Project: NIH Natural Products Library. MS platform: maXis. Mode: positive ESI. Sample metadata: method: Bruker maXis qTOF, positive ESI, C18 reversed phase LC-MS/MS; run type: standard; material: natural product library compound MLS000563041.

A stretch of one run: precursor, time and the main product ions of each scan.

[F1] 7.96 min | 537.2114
VERY STRONG (above 50% of base peak): 124.110, 173.081, 184.892, 188.945, 194.864, 204.084, 234.112, 284.300, 295.085, 319.794, 343.140, 370.196, 371.175, 453.163, 463.872, 465.249, 486.720, 500.120, 516.185, 534.569, 535.347, 537.204

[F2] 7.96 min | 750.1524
VERY STRONG (above 50% of base peak): 709.377 | STRONG (20-50%): 710.379, 711.378, 712.379 | MEDIUM (5-20%): 654.314, 655.314, 693.342, 694.353, 695.349 | WEAK (below 5%): 269.098, 331.142, 333.069, 387.206, 471.145, 489.195, 521.224, 631.419, 655.358, 696.355, 709.503, 713.380, 747.512

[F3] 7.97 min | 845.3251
VERY STRONG (above 50% of base peak): 233.085, 279.086 | STRONG (20-50%): 205.088, 251.088, 297.095, 673.464, 785.602 | MEDIUM (5-20%): 159.084, 177.089, 189.094, 206.090, 207.102, 219.178, 223.908, 232.814, 261.078, 509.232, 562.345, 786.587, 841.619, 842.641, 843.617

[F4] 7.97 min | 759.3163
VERY STRONG (above 50% of base peak): 158.964, 164.903, 172.989, 186.138, 258.106, 259.159, 261.079, 279.089, 329.250, 339.185, 462.793, 484.680, 517.416, 535.325, 536.318, 589.445, 647.449, 648.442, 648.486, 675.429, 716.382, 756.502

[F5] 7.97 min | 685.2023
VERY STRONG (above 50% of base peak): 158.969, 264.113, 297.280, 329.257, 349.883, 468.324, 588.421, 593.418, 598.403, 598.888, 683.439 | STRONG (20-50%): 173.081, 188.073, 220.911, 270.249, 308.185, 311.299, 358.125, 428.799, 481.400, 563.244, 683.383

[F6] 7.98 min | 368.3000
VERY STRONG (above 50% of base peak): 123.033, 130.022, 143.089, 185.888, 324.330, 346.340, 366.313 | STRONG (20-50%): 113.974, 185.045, 206.039, 210.078, 211.083, 249.140, 336.182, 366.367 | MEDIUM (5-20%): 324.201

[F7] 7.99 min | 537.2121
VERY STRONG (above 50% of base peak): 129.983, 156.073, 172.113, 227.133, 252.962, 256.261, 287.139, 297.270, 336.934, 348.150, 355.268, 369.191, 371.168, 371.206, 372.988, 383.263, 491.235, 521.557, 534.854, 535.322, 535.384 | STRONG (20-50%): 311.130

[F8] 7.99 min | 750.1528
VERY STRONG (above 50% of base peak): 709.378 | STRONG (20-50%): 710.379, 711.375 | MEDIUM (5-20%): 653.318, 693.346, 694.354, 695.348, 712.372 | WEAK (below 5%): 187.209, 461.783, 487.212, 489.181, 655.322, 693.446, 713.373

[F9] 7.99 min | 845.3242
VERY STRONG (above 50% of base peak): 279.085, 297.094 | STRONG (20-50%): 107.051, 163.106, 209.087, 219.170, 233.079, 261.074, 298.091, 734.490 | MEDIUM (5-20%): 108.090, 180.993, 187.079, 193.046, 419.446, 471.115, 476.269, 509.227, 777.314, 786.602, 842.581, 843.600

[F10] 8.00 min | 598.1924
VERY STRONG (above 50% of base peak): 133.080, 158.959, 181.071, 225.107, 241.193, 269.239, 295.187, 301.292, 314.269, 320.175, 329.245, 373.141, 375.182, 377.216, 412.242, 446.767, 496.419, 529.102, 543.519, 595.386, 595.441, 596.409

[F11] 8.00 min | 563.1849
VERY STRONG (above 50% of base peak): 95.086, 198.075, 334.113, 371.160, 388.252, 559.912, 561.397 | STRONG (20-50%): 133.064, 135.078, 141.053, 209.130, 221.921, 310.148, 344.258, 369.209, 469.763, 488.337, 500.365, 559.029, 560.379, 560.785, 560.818

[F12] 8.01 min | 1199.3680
VERY STRONG (above 50% of base peak): 219.172, 921.579 | STRONG (20-50%): 149.188, 321.113, 355.231, 502.130, 564.228, 597.820, 675.354, 676.333, 676.369, 703.006, 729.282, 732.433, 767.365, 771.074, 824.465, 900.592, 901.605, 922.583, 1052.906, 1056.895

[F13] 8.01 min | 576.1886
VERY STRONG (above 50% of base peak): 109.110, 149.015, 157.086, 198.948, 223.912, 240.956, 269.126, 282.160, 282.277, 314.178, 379.229, 417.228, 417.765, 440.258, 445.095, 482.532, 503.152, 519.208, 520.224, 533.291, 536.232, 574.424

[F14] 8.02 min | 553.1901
VERY STRONG (above 50% of base peak): 144.076, 158.967, 298.342, 311.292, 347.164, 432.716, 498.120, 550.620, 551.363, 551.640 | STRONG (20-50%): 115.112, 128.089, 223.073, 253.282, 296.331, 309.269, 332.213, 389.252, 470.705, 532.359, 545.987, 551.320

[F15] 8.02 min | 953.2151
VERY STRONG (above 50% of base peak): 107.049, 163.112, 415.175, 563.227, 619.283, 675.351, 731.408 | STRONG (20-50%): 133.014, 149.063, 205.124, 219.107, 398.224, 458.194, 471.230, 564.232, 565.228, 620.289, 676.400, 732.424, 768.369, 919.413 | MEDIUM (5-20%): 538.424

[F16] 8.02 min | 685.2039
VERY STRONG (above 50% of base peak): 99.046, 107.966, 158.959, 266.851, 283.259, 329.227, 332.177, 363.232, 370.253, 395.397, 440.200, 452.253, 457.112, 533.852, 549.565, 564.388, 606.396, 610.731, 648.360, 652.720, 681.466, 683.448

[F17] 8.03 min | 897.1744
VERY STRONG (above 50% of base peak): 107.051, 563.227, 619.290, 675.355 | STRONG (20-50%): 149.057, 158.969, 163.112, 205.115, 219.174, 227.107, 267.118, 335.216, 365.192, 415.174, 527.296, 564.222, 565.256, 620.292, 620.314, 621.286, 676.358, 677.347

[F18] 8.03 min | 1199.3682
VERY STRONG (above 50% of base peak): 203.141, 219.174, 563.230, 731.422, 921.572 | STRONG (20-50%): 220.171, 406.725, 547.434, 562.191, 619.293, 637.826, 675.323, 677.381, 729.891, 733.406, 777.531, 899.575, 899.590, 922.572, 1191.550, 1194.241, 1195.534

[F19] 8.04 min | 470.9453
VERY STRONG (above 50% of base peak): 116.053, 172.117 | STRONG (20-50%): 173.119, 469.348 | MEDIUM (5-20%): 123.124, 128.146, 156.074, 158.092, 169.969, 174.113, 180.044, 210.073, 218.063, 241.964, 244.266, 291.901, 294.016, 330.127, 362.224, 401.235, 425.332, 469.415

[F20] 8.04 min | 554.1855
VERY STRONG (above 50% of base peak): 391.279, 551.630, 552.363 | STRONG (20-50%): 133.081, 143.008, 147.994, 156.072, 218.113, 243.114, 255.224, 298.359, 299.343, 370.283, 386.296, 393.662, 507.272, 519.515, 548.823, 551.311, 551.361, 551.526, 551.685

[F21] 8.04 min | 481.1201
VERY STRONG (above 50% of base peak): 116.055, 150.122, 195.068, 224.854, 263.183, 287.055, 304.225, 312.079, 316.883, 338.185, 343.163, 402.234, 419.177, 443.953, 448.818, 455.305, 461.262, 478.409, 479.267 | STRONG (20-50%): 218.086, 349.191, 415.279

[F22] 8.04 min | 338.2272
VERY STRONG (above 50% of base peak): 256.263 | STRONG (20-50%): 121.113, 135.111, 143.160, 224.135, 240.153, 266.198 | MEDIUM (5-20%): 111.077, 130.128, 177.163, 184.104, 227.230, 257.276, 282.116, 294.132, 320.343, 321.127

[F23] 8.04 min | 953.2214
VERY STRONG (above 50% of base peak): 163.111, 563.227, 564.231, 619.289, 675.353 | STRONG (20-50%): 107.048, 149.064, 164.113, 205.123, 415.171, 732.413 | MEDIUM (5-20%): 150.069, 180.089, 269.164, 276.922, 416.190, 471.235, 562.248, 676.349, 677.364, 711.267, 731.419

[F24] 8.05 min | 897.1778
VERY STRONG (above 50% of base peak): 163.109, 415.178, 563.226, 619.290, 675.353 | STRONG (20-50%): 107.049, 205.120, 249.108, 403.220, 416.182, 620.296, 676.342, 824.416, 895.594 | MEDIUM (5-20%): 130.842, 149.057, 159.077, 190.099, 287.166, 564.227, 618.364, 731.432

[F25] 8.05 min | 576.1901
VERY STRONG (above 50% of base peak): 122.006, 170.938, 172.114, 228.128, 240.962, 296.328, 313.159, 370.862, 371.187, 411.160, 447.314, 532.372, 537.224, 541.439, 573.002, 573.410, 573.423, 573.558, 574.394, 574.432 | STRONG (20-50%): 562.328, 573.302

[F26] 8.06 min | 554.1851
VERY STRONG (above 50% of base peak): 489.323, 551.630 | STRONG (20-50%): 137.019, 137.133, 176.094, 217.129, 221.136, 239.050, 244.135, 298.348, 317.141, 343.089, 355.287, 385.170, 462.857, 468.212, 498.652, 518.857, 546.675, 548.137, 550.399, 552.358

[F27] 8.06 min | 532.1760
VERY STRONG (above 50% of base peak): 122.096, 133.028, 242.961, 319.310, 329.252, 372.104, 481.291, 487.291, 495.293, 510.445, 530.371 | STRONG (20-50%): 143.015, 147.051, 200.855, 421.237, 473.403, 482.357, 489.336, 513.372, 515.385, 529.363, 529.393

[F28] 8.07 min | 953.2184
VERY STRONG (above 50% of base peak): 563.224, 619.281 | STRONG (20-50%): 107.049, 149.060, 163.112, 564.224, 675.351 | MEDIUM (5-20%): 107.070, 114.121, 147.081, 205.121, 416.180, 471.240, 506.388, 527.298, 620.296, 621.285, 669.813, 676.349, 731.410, 732.424, 871.514

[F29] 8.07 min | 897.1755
VERY STRONG (above 50% of base peak): 163.111, 563.228, 564.234, 619.288 | STRONG (20-50%): 107.048, 147.080, 205.117, 471.231, 675.352 | MEDIUM (5-20%): 105.129, 108.055, 198.953, 213.095, 219.175, 255.100, 276.174, 309.136, 353.177, 415.180, 620.285, 676.354, 824.424

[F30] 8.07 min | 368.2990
VERY STRONG (above 50% of base peak): 101.061, 107.095, 163.984, 219.016, 223.117, 254.068, 273.037, 282.216 | STRONG (20-50%): 273.060, 324.334, 356.169, 364.868

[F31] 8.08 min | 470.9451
VERY STRONG (above 50% of base peak): 116.053, 172.114, 249.068, 305.132, 361.194 | STRONG (20-50%): 362.195 | MEDIUM (5-20%): 118.049, 128.140, 148.086, 171.813, 173.116, 174.109, 174.146, 181.902, 234.033, 268.929, 289.715, 318.813, 367.176, 453.371, 468.311, 469.380

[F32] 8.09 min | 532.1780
VERY STRONG (above 50% of base peak): 495.300 | MEDIUM (5-20%): 109.096, 137.126, 140.149, 151.805, 175.949, 210.084, 227.167, 230.110, 233.796, 249.064, 305.118, 305.201, 318.795, 337.055, 350.174, 361.204, 362.955, 398.828, 511.674, 529.380, 530.402

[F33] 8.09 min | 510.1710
VERY STRONG (above 50% of base peak): 122.096, 172.118, 179.908, 297.260, 316.790, 413.293, 414.273, 439.361, 507.320, 508.577 | STRONG (20-50%): 287.790, 302.291, 345.201, 381.220, 441.227, 452.714, 455.297, 479.659, 506.335, 508.227, 508.469, 508.527

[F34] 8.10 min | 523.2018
VERY STRONG (above 50% of base peak): 130.167, 133.103, 136.112, 185.895, 215.090, 227.199, 237.100, 244.852, 252.870, 269.870, 270.311, 299.305, 334.655, 351.139, 371.160, 387.177, 437.227, 440.484, 479.342, 481.285, 489.310, 498.355

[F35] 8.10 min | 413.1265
VERY STRONG (above 50% of base peak): 189.015, 301.141, 302.144 | STRONG (20-50%): 131.054, 168.041, 171.002, 178.972, 203.076, 223.102, 245.116, 249.734, 255.230, 305.153, 371.164, 395.294, 410.462, 411.357 | MEDIUM (5-20%): 305.730, 310.720, 323.252, 335.825, 409.451

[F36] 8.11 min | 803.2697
VERY STRONG (above 50% of base peak): 413.265 | STRONG (20-50%): 414.267 | MEDIUM (5-20%): 301.139, 415.274 | WEAK (below 5%): 189.018, 266.279, 303.153

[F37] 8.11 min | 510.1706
VERY STRONG (above 50% of base peak): 122.101, 172.111, 177.155, 233.866, 301.135, 371.151, 414.277, 507.311, 508.132 | STRONG (20-50%): 111.876, 133.083, 252.130, 259.127, 413.241, 443.282, 467.808, 471.107, 503.777, 507.388, 508.362 | MEDIUM (5-20%): 109.054, 139.112

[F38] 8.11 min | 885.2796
VERY STRONG (above 50% of base peak): 495.296 | STRONG (20-50%): 413.263, 496.303 | MEDIUM (5-20%): 116.057, 172.069, 172.127, 189.011, 195.084, 252.876, 284.908, 303.185, 361.167, 395.160, 414.259, 472.157, 509.250, 513.328, 515.449, 541.346, 551.278, 697.933, 883.535

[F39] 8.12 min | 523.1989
VERY STRONG (above 50% of base peak): 217.108, 220.033, 225.111, 270.272, 285.822, 298.363, 318.244, 339.185, 370.187, 373.172, 386.175, 488.338, 493.064, 521.263 | STRONG (20-50%): 270.324, 306.124, 307.152, 338.163, 349.202, 371.172, 481.287, 520.259

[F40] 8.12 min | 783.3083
VERY STRONG (above 50% of base peak): 301.143, 413.263, 781.527 | STRONG (20-50%): 107.052, 149.059, 150.066, 163.106, 240.912, 372.158, 391.277, 393.141, 393.293, 394.298, 395.306, 414.263, 515.214, 563.228, 613.355, 711.291, 779.508, 779.573, 780.553

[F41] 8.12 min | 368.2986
VERY STRONG (above 50% of base peak): 184.894, 214.982, 268.260, 282.283, 284.280, 312.153, 320.671, 337.359, 365.146, 366.204 | STRONG (20-50%): 186.891, 217.267, 309.147

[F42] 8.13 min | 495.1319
VERY STRONG (above 50% of base peak): 116.059, 158.147, 158.972, 167.116, 177.113, 184.886, 186.885, 187.981, 196.976, 219.069, 226.972, 277.044, 313.219, 327.092, 336.281, 343.830, 363.785, 413.305, 420.449, 449.299, 453.210, 493.308

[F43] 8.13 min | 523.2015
VERY STRONG (above 50% of base peak): 134.099, 184.886, 193.129, 241.215, 250.880, 251.126, 283.257, 297.912, 320.870, 368.030, 371.169, 474.269, 481.279, 488.830, 498.319, 507.325, 521.258, 521.335 | STRONG (20-50%): 122.101, 369.202, 478.247, 521.494

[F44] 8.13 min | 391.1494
VERY STRONG (above 50% of base peak): 149.022, 184.883 | STRONG (20-50%): 120.053, 121.028, 123.044, 133.046, 150.027, 161.114, 162.094, 179.065, 225.054, 337.940, 375.294, 389.235 | MEDIUM (5-20%): 149.059, 169.038, 333.204

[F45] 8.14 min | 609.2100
VERY STRONG (above 50% of base peak): 183.128, 221.079, 234.024, 242.958, 248.797, 290.844, 298.338, 336.160, 340.359, 355.062, 357.184, 369.216, 550.306, 554.867, 576.351, 576.858, 589.020, 589.392, 606.380, 607.397, 607.525, 607.544

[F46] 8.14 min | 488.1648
VERY STRONG (above 50% of base peak): 249.067, 336.799, 485.379, 486.360 | STRONG (20-50%): 116.044, 133.060, 172.118, 203.084, 205.097, 217.094, 221.056, 235.152, 245.169, 269.866, 311.137, 318.791, 354.822, 360.283, 361.191, 417.272, 486.397 | MEDIUM (5-20%): 129.910

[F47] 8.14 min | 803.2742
VERY STRONG (above 50% of base peak): 413.265, 414.257, 720.965, 800.609, 801.488, 801.527 | STRONG (20-50%): 111.046, 158.964, 172.116, 226.951, 301.140, 410.115, 518.721, 664.621, 684.568, 738.512, 739.504, 800.062, 800.800, 801.082, 801.506, 801.639

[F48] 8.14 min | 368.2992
VERY STRONG (above 50% of base peak): 138.032, 141.143, 262.164, 324.324, 324.377, 325.327, 338.980, 344.883, 356.207 | STRONG (20-50%): 340.318, 366.181

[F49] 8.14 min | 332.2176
VERY STRONG (above 50% of base peak): 240.269 | STRONG (20-50%): 187.027, 187.141, 204.166, 232.110, 301.185, 303.184 | MEDIUM (5-20%): 241.255, 245.113

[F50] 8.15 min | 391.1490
VERY STRONG (above 50% of base peak): 149.023 | STRONG (20-50%): 109.100, 116.949, 163.063, 184.883, 198.062, 210.870, 225.114, 226.954, 249.149, 262.180, 358.227, 388.388, 389.177, 389.260, 389.287 | MEDIUM (5-20%): 123.938, 213.104, 216.854, 265.799, 331.231

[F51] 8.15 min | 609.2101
VERY STRONG (above 50% of base peak): 135.005, 283.270, 343.041, 441.226, 606.380 | STRONG (20-50%): 150.123, 158.957, 182.090, 201.872, 239.093, 242.953, 252.877, 255.238, 269.024, 282.280, 324.367, 336.033, 340.352, 524.392, 567.072, 576.395, 606.471

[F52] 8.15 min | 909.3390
VERY STRONG (above 50% of base peak): 226.950, 439.136, 898.329 | STRONG (20-50%): 115.080, 197.975, 222.075, 243.943, 329.238, 357.064, 359.026, 395.010, 430.914, 439.182, 463.376, 523.374, 524.373, 538.405, 626.069, 683.143, 734.510, 773.696, 906.640

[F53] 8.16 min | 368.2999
VERY STRONG (above 50% of base peak): 121.100, 148.932, 158.957, 195.098, 198.098, 234.131, 240.270, 241.082, 242.999, 324.311, 340.187, 346.163 | STRONG (20-50%): 228.994, 351.147 | MEDIUM (5-20%): 138.889

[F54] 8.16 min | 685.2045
VERY STRONG (above 50% of base peak): 158.959, 226.951, 239.164, 283.267, 412.974, 420.225, 642.000, 683.435 | STRONG (20-50%): 162.028, 172.093, 185.888, 190.912, 230.131, 254.928, 276.922, 289.211, 313.138, 326.967, 399.361, 401.970, 578.375, 681.465

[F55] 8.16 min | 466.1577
VERY STRONG (above 50% of base peak): 108.080, 112.045, 124.919, 129.990, 135.002, 148.925, 157.076, 172.114, 174.004, 176.105, 197.108, 222.019, 380.436, 397.180, 447.268, 463.282, 463.312 | STRONG (20-50%): 349.128, 361.251, 395.789 | MEDIUM (5-20%): 139.148

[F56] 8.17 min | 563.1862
VERY STRONG (above 50% of base peak): 95.088, 108.084, 111.013, 168.943, 174.062, 175.955, 192.867, 240.961, 327.316, 344.126, 361.119, 437.248, 481.278, 495.312, 510.819, 559.552, 560.377, 561.383 | STRONG (20-50%): 140.954, 224.935, 488.686, 495.276

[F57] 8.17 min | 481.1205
VERY STRONG (above 50% of base peak): 221.003, 222.111, 229.160, 236.050, 250.153, 253.910, 268.101, 276.115, 289.146, 301.158, 314.337, 333.677, 348.185, 368.417, 394.212, 404.208, 413.254, 446.528, 451.894, 455.331, 475.528, 479.355

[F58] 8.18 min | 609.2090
VERY STRONG (above 50% of base peak): 135.005, 150.128, 265.951, 283.263, 330.265, 343.329, 345.805, 370.835, 437.249, 550.536, 576.386, 576.901, 584.667, 586.671, 602.770, 606.425, 606.886, 606.936, 607.414 | STRONG (20-50%): 134.100, 347.238, 369.207

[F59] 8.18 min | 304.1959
VERY STRONG (above 50% of base peak): 100.077, 212.234, 213.242, 241.234 | STRONG (20-50%): 246.122, 271.124, 288.119, 299.110

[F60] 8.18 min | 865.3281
VERY STRONG (above 50% of base peak): 210.090, 218.924, 240.959, 250.175, 307.099, 312.111, 383.279, 390.451, 391.954, 405.302, 422.882, 472.123, 481.288, 491.131, 521.323, 645.900, 649.851, 709.380, 747.227, 762.505, 827.532, 861.544

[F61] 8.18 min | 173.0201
VERY STRONG (above 50% of base peak): 116.079, 159.093, 160.103, 171.097 | STRONG (20-50%): 115.039, 117.061, 118.062, 129.068, 131.079, 154.062, 157.086, 158.090, 159.110, 169.075, 170.091 | MEDIUM (5-20%): 168.067

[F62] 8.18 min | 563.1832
VERY STRONG (above 50% of base peak): 561.388 | STRONG (20-50%): 157.962, 158.959, 226.941, 240.956, 242.943, 254.252, 263.122, 265.111, 293.144, 302.046, 310.313, 389.236, 395.129, 463.278, 507.218, 556.304, 559.783, 560.254, 560.910 | MEDIUM (5-20%): 257.311, 560.428

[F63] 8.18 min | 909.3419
VERY STRONG (above 50% of base peak): 213.182, 226.955, 362.928, 383.092, 502.929, 527.878, 533.448, 582.859, 609.414, 748.523, 783.270, 905.676 | STRONG (20-50%): 158.962, 216.921, 265.961, 359.038, 441.241, 478.210, 514.759, 794.074, 803.355, 907.598
